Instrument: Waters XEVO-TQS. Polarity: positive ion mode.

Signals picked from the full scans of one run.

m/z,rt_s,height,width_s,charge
235.058,150,2.5e6,12,-
163.080,152,4.7e6,12,-
155.011,152,3.9e6,27,-
162.824,152,3.5e6,14,-
96.861,152,3.3e6,12,-
101.088,152,3.1e6,61,-
162.888,152,2.9e6,14,-
239.285,152,1.9e6,29,-
87.063,154,6.4e6,18,-
86.806,154,6.1e6,8,-
163.144,154,4.5e6,8,-
122.222,154,3.3e6,20,-
121.902,154,2.5e6,22,-
123.823,154,2.2e6,16,-
195.292,154,2.0e6,12,-
179.154,154,1.9e6,14,-
280.331,156,4.3e6,35,-
292.881,156,2.9e6,12,-
223.340,156,2.9e6,18,-
146.174,156,2.5e6,49,-
98.078,156,2.1e6,10,-
113.769,156,2.0e6,16,-
199.262,156,2.0e6,22,-
283.276,158,3.2e6,20,-
139.129,158,2.6e6,27,-
233.714,158,2.4e6,16,-
111.015,160,8.7e6,35,-
110.695,160,8.7e6,10,-
110.567,160,4.9e6,35,-
182.292,160,2.6e6,47,-
134.070,162,2.8e6,37,-
141.883,162,2.4e6,16,-
111.335,164,9.6e6,12,-
127.922,164,9.3e6,10,-
128.050,164,9.1e6,12,-
127.986,164,8.5e6,12,-
128.178,164,8.0e6,12,-
111.207,164,7.9e6,24,-
127.730,164,6.9e6,8,-
127.858,164,6.8e6,12,-
111.399,164,6.4e6,20,-
127.794,164,5.8e6,10,-
127.666,164,5.2e6,10,-
111.655,164,5.0e6,31,-
111.719,164,4.9e6,27,-
111.783,164,4.7e6,18,-
128.370,164,4.3e6,10,-
128.498,164,4.3e6,22,-
128.562,164,3.3e6,161,-
111.527,164,3.2e6,22,-
118.316,164,3.0e6,82,-
194.843,164,2.8e6,29,-
122.030,164,2.3e6,12,-
177.169,164,2.2e6,16,-
178.962,164,2.1e6,27,-
125.873,166,7.8e6,12,-
128.242,166,6.1e6,12,-
128.306,166,4.3e6,10,-
280.459,166,3.4e6,61,-
223.276,166,3.1e6,14,-
223.148,166,2.2e6,43,-
176.913,166,2.2e6,20,-
99.487,166,2.1e6,29,-
206.882,166,1.9e6,10,-
221.355,166,1.8e6,12,-
151.041,168,3.5e6,27,-
234.034,168,2.9e6,12,-
151.361,168,2.7e6,22,-
84.629,168,2.7e6,16,-
292.689,168,2.6e6,14,-
234.226,168,2.1e6,12,-
84.885,170,5.7e6,49,-
220.906,170,4.0e6,12,-
171.469,170,3.0e6,49,-
296.211,170,2.7e6,33,-
139.193,170,2.3e6,35,-
220.714,172,2.5e6,33,-
221.611,172,2.4e6,33,-
129.715,172,2.4e6,12,-
153.090,172,2.4e6,14,-
194.715,172,2.2e6,18,-
132.149,172,1.9e6,16,-
235.378,172,1.9e6,18,-
130.676,174,1.7e7,10,-
131.060,174,1.5e7,8,-
131.188,174,1.4e7,12,-
131.316,174,1.4e7,14,-
130.996,174,1.4e7,12,-
130.868,174,1.3e7,27,-
131.252,174,1.2e7,8,-
131.380,174,1.1e7,12,-
130.548,174,9.0e6,22,-
131.444,174,5.4e6,14,-
131.508,174,3.9e6,14,-
130.484,174,3.7e6,16,-
118.252,174,3.0e6,69,-
178.898,174,2.5e6,20,-
82.836,174,2.4e6,12,-
68.490,174,2.3e6,8,-
130.292,174,2.1e6,10,-
239.349,174,1.9e6,20,-
129.843,174,1.7e6,12,-
110.631,176,5.9e6,37,-
178.642,176,2.9e6,12,-
293.137,176,2.7e6,65,-
148.927,176,2.6e6,10,-
293.073,176,2.5e6,14,-
164.233,176,2.3e6,14,-
179.282,176,2.3e6,27,-
293.393,176,2.2e6,14,-
198.942,176,1.9e6,12,-
216.744,176,1.8e6,22,-
69.322,178,2.8e6,69,-
224.428,178,2.6e6,22,-
181.972,178,2.5e6,63,-
130.804,180,1.2e7,27,-
293.329,180,2.7e6,14,-
170.637,180,2.5e6,47,-
138.937,180,2.4e6,20,-
282.956,180,2.1e6,20,-
131.060,183,2.1e7,10,-
130.932,183,1.8e7,12,-
130.740,183,1.2e7,12,-
130.612,183,9.1e6,20,-
139.001,183,2.9e6,20,-
292.817,183,2.7e6,84,-
235.058,183,2.3e6,18,-
182.356,183,2.0e6,24,-
239.028,185,3.8e6,16,-
69.258,185,3.4e6,169,-
85.013,185,3.1e6,20,-
179.090,185,3.1e6,18,-
239.093,185,2.9e6,51,-
239.221,185,2.6e6,16,-
97.886,185,2.1e6,43,-
145.789,185,1.9e6,20,-
198.750,185,1.9e6,20,-
177.169,185,1.9e6,12,-
131.124,187,1.8e7,12,-
113.256,187,5.6e6,16,-
170.957,187,4.9e6,41,-
84.757,187,4.7e6,20,-
85.077,187,4.7e6,16,-
85.205,187,4.2e6,18,-
112.872,187,3.2e6,29,-
138.809,187,3.0e6,12,-
113.320,187,2.9e6,20,-
134.134,187,2.7e6,94,-
149.184,187,2.7e6,45,-
234.162,187,2.7e6,18,-
238.900,187,2.6e6,20,-
148.543,187,2.6e6,12,-
149.312,187,2.6e6,18,-
234.098,187,2.3e6,24,-
127.153,187,2.1e6,16,-
181.716,187,2.1e6,14,-
112.040,189,8.3e6,20,-
112.296,189,6.9e6,10,-
112.168,189,6.5e6,18,-
112.232,189,5.9e6,16,-
148.927,189,3.9e6,94,-
113.064,189,3.8e6,29,-
239.157,189,3.8e6,16,-
112.808,189,3.7e6,18,-
149.120,189,3.4e6,29,-
112.744,189,3.3e6,61,-
148.863,189,3.0e6,110,-
148.671,189,3.0e6,41,-
149.632,189,2.9e6,80,-
148.607,189,2.7e6,37,-
182.100,189,2.4e6,63,-
176.785,189,2.4e6,59,-
217.064,189,1.9e6,18,-
56.065,189,1.7e6,16,-
111.911,191,5.9e6,18,-
126.385,191,4.2e6,14,-
68.554,191,4.0e6,92,-
221.227,191,3.2e6,100,-
111.207,193,1.5e7,14,-
126.193,193,1.2e7,14,-
126.001,193,1.2e7,10,-
126.065,193,1.1e7,12,-
126.129,193,1.1e7,12,-
111.079,193,1.0e7,14,-
125.937,193,1.0e7,12,-
125.873,193,9.0e6,10,-
126.257,193,8.7e6,18,-
125.809,193,8.5e6,16,-
126.321,193,8.2e6,14,-
125.616,193,7.6e6,14,-
125.681,193,7.0e6,16,-
112.104,193,6.8e6,18,-
111.976,193,5.9e6,12,-
84.821,193,4.7e6,20,-
84.949,193,4.6e6,22,-
84.629,193,4.3e6,27,-
84.693,193,4.0e6,20,-
177.105,193,3.3e6,69,-
145.725,193,2.2e6,31,-
97.118,195,3.5e6,29,-
235.571,195,3.3e6,120,-
113.641,195,3.3e6,20,-
121.838,195,3.3e6,14,-
98.014,195,3.1e6,55,-
295.955,195,2.8e6,18,-
121.966,195,2.8e6,16,-
87.575,195,2.7e6,110,-
199.390,195,2.4e6,10,-
223.276,195,2.3e6,18,-
98.270,195,2.2e6,20,-
222.699,195,2.2e6,18,-
295.763,195,2.1e6,14,-
145.533,195,2.0e6,27,-
199.070,195,1.8e6,22,-
370.807,195,1.8e6,10,-
152.962,197,7.3e6,14,-
153.154,197,6.1e6,12,-
150.336,197,3.8e6,39,-
153.858,197,3.3e6,22,-
222.891,197,3.2e6,80,-
153.794,197,3.1e6,27,-
296.275,197,3.1e6,20,-
176.849,197,3.0e6,41,-
84.565,197,2.9e6,20,-
118.380,197,2.9e6,59,-
148.799,197,2.9e6,43,-
292.881,197,2.5e6,41,-
220.778,197,2.4e6,43,-
238.772,197,2.2e6,14,-
177.297,197,2.1e6,10,-
326.818,197,1.5e6,12,-
177.041,199,4.1e6,67,-
114.345,199,3.8e6,124,-
117.739,199,3.0e6,157,-
233.649,199,2.2e6,14,-
128.050,201,1.1e7,14,-
128.178,201,8.5e6,12,-
128.242,201,8.2e6,14,-
152.770,201,7.6e6,14,-
127.922,201,7.0e6,14,-
128.114,201,6.9e6,20,-
153.346,201,6.4e6,14,-
153.282,201,6.2e6,18,-
127.858,201,6.1e6,12,-
152.834,201,5.9e6,22,-
128.370,201,5.3e6,27,-
127.794,201,4.8e6,20,-
152.642,201,4.7e6,16,-
150.977,201,3.4e6,39,-
170.701,201,3.4e6,92,-
122.030,201,3.2e6,55,-
160.583,201,2.8e6,18,-
280.459,201,2.5e6,31,-
145.982,201,1.9e6,12,-
117.611,201,1.9e6,14,-
221.611,201,1.9e6,31,-
133.750,203,3.3e6,80,-
293.073,203,2.9e6,18,-
216.808,203,2.4e6,37,-
222.827,203,2.3e6,22,-
178.834,203,1.9e6,22,-
176.977,203,1.9e6,12,-
100.704,205,3.6e6,61,-
251.835,205,3.3e6,10,-
100.640,205,2.7e6,61,-
134.198,205,2.5e6,45,-
145.918,205,2.4e6,14,-
198.814,205,2.0e6,14,-
133.558,205,2.0e6,24,-
181.651,205,2.0e6,10,-
55.937,205,1.9e6,18,-
130.676,207,2.0e7,12,-
130.804,207,1.9e7,8,-
130.740,207,1.8e7,37,-
130.868,207,1.7e7,20,-
220.906,207,4.4e6,35,-
121.902,207,3.2e6,20,-
121.774,207,3.0e6,45,-
129.907,207,2.8e6,35,-
176.721,207,2.4e6,47,-
194.651,207,2.3e6,20,-
101.729,207,2.1e6,8,-
154.371,207,1.7e6,20,-
177.425,207,1.4e6,16,-
110.951,209,1.3e7,10,-
110.887,209,1.3e7,8,-
110.823,209,1.3e7,8,-
110.759,209,1.2e7,8,-
110.695,209,1.0e7,8,-
110.631,209,7.9e6,10,-
110.567,209,7.4e6,10,-
101.152,209,3.9e6,31,-
133.878,209,3.4e6,96,-
150.721,209,3.1e6,57,-
293.009,209,3.0e6,100,-
88.344,209,2.3e6,29,-
148.543,209,2.3e6,12,-
68.490,209,1.9e6,14,-
111.335,211,1.8e7,8,-
111.271,211,1.7e7,8,-
111.207,211,1.6e7,12,-
111.079,211,1.6e7,10,-
111.015,211,1.6e7,10,-
111.143,211,1.4e7,12,-
111.976,211,1.0e7,6,-
111.783,211,9.1e6,8,-
111.911,211,8.8e6,14,-
112.296,211,8.4e6,24,-
86.999,211,8.3e6,20,-
86.742,211,7.5e6,24,-
87.063,211,7.5e6,22,-
112.104,211,7.3e6,12,-
111.399,211,7.3e6,16,-
113.192,211,7.1e6,16,-
112.168,211,7.0e6,18,-
111.847,211,7.0e6,10,-
86.871,211,6.9e6,22,-
112.808,211,6.7e6,8,-
113.128,211,6.3e6,18,-
112.232,211,6.1e6,8,-
113.000,211,6.0e6,65,-
113.064,211,5.9e6,18,-
111.655,211,5.7e6,14,-
113.320,211,5.5e6,35,-
111.591,211,5.4e6,8,-
113.256,211,5.3e6,14,-
112.680,211,5.1e6,20,-
84.757,211,4.6e6,16,-
112.872,211,4.6e6,45,-
125.681,211,4.5e6,10,-
152.898,211,4.0e6,33,-
181.908,211,3.9e6,67,-
150.656,211,3.6e6,41,-
113.833,211,3.5e6,41,-
194.971,211,3.4e6,63,-
100.448,211,3.4e6,88,-
85.205,211,3.3e6,16,-
85.141,211,3.1e6,16,-
296.083,211,2.9e6,31,-
149.312,211,2.7e6,14,-
138.937,211,2.7e6,16,-
194.715,211,2.4e6,14,-
152.706,211,2.2e6,20,-
177.233,213,2.9e6,108,-
139.193,213,2.5e6,20,-
102.241,213,2.5e6,29,-
151.233,213,2.4e6,27,-
138.809,213,2.4e6,10,-
179.154,213,2.2e6,20,-
139.065,213,2.2e6,24,-
150.785,215,3.3e6,33,-
134.326,215,2.6e6,31,-
235.186,215,2.4e6,22,-
113.577,215,2.1e6,8,-
150.528,215,1.8e6,12,-
170.637,217,2.7e6,22,-
199.262,217,2.3e6,43,-
145.597,217,1.9e6,27,-
216.680,217,1.7e6,22,-
161.287,219,3.3e6,143,-
193.627,219,3.2e6,47,-
139.962,219,3.0e6,20,-
140.154,219,2.9e6,10,-
236.403,219,2.8e6,20,-
179.026,219,2.4e6,18,-
56.193,219,2.3e6,47,-
176.656,219,1.9e6,35,-
139.129,219,1.8e6,24,-
131.316,221,1.7e7,29,-
130.996,221,1.6e7,10,-
131.252,221,1.6e7,29,-
131.444,221,1.1e7,12,-
96.797,221,3.3e6,16,-
113.705,221,3.2e6,161,-
149.120,221,3.2e6,31,-
96.861,221,2.9e6,31,-
96.925,221,2.9e6,18,-
97.950,221,2.5e6,49,-
194.587,221,2.5e6,29,-
198.750,221,2.2e6,12,-
112.616,221,2.1e6,8,-
97.822,221,2.0e6,31,-
199.134,221,2.0e6,16,-
111.143,223,8.4e6,12,-
87.255,223,7.0e6,10,-
86.935,223,6.9e6,22,-
161.223,223,3.5e6,71,-
198.942,223,2.0e6,39,-
195.292,225,4.1e6,22,-
84.949,225,3.5e6,10,-
179.410,225,2.8e6,12,-
118.380,225,1.4e6,18,-
111.655,227,4.4e6,24,-
88.151,227,3.7e6,108,-
113.384,227,3.6e6,35,-
128.690,227,3.3e6,96,-
128.178,227,2.8e6,16,-
101.344,227,2.6e6,33,-
295.955,227,2.0e6,18,-
234.738,227,1.9e6,18,-
